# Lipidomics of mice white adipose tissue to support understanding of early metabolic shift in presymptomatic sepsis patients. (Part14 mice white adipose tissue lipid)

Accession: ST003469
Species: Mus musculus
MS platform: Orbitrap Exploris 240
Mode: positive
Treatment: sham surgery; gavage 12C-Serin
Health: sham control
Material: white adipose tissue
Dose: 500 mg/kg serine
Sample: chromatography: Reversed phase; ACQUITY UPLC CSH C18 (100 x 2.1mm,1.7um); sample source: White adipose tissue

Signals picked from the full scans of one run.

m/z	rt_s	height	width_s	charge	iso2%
1072.305	691	5.3e5	3	1	-
858.148	692	1.1e6	12	1	-
862.251	693	5.4e6	10	1	61
860.237	693	8.1e5	3	-	-
740.320	693	7.6e5	3	1	36
861.238	693	7.3e5	7	-	-
1058.256	697	2.5e6	13	1	95
878.246	697	7.0e5	11	1	-
1012.266	698	8.7e5	12	-	-
1014.266	698	7.8e5	11	1	32
1086.292	698	5.6e5	9	1	110
1013.267	700	7.8e5	12	-	-
1040.294	700	5.9e5	10	-	-
880.243	700	5.3e5	11	1	-
984.237	701	7.3e6	13	1	85
1042.297	702	6.6e5	11	1	-
1041.299	702	5.8e5	10	-	-
774.253	704	5.2e6	20	1	54
658.541	704	8.4e5	11	1	-
778.244	704	6.4e5	13	1	-
1104.174	706	9.9e5	21	-	-
1100.266	708	3.5e6	17	1	103
1105.173	708	1.0e6	19	1	62
1148.307	709	9.4e5	13	1	103
660.556	709	6.6e5	11	1	14
1065.134	709	6.2e5	19	-	-
1087.250	711	1.3e6	19	-	-
1089.249	711	8.3e5	19	1	30
1118.222	712	7.0e5	15	1	103
702.543	712	1.0e6	13	1	-
800.617	713	1.6e6	14	1	16
1088.249	713	1.3e6	19	-	-
1086.249	714	1.2e6	19	-	-
1072.234	714	3.3e6	17	1	96
1066.134	715	6.5e5	19	1	-
960.361	717	1.1e6	11	1	77
1135.256	720	2.3e6	13	1	69
1134.255	720	2.0e6	13	-	-
1138.252	722	8.8e5	13	1	18
1190.316	723	8.2e5	13	1	-
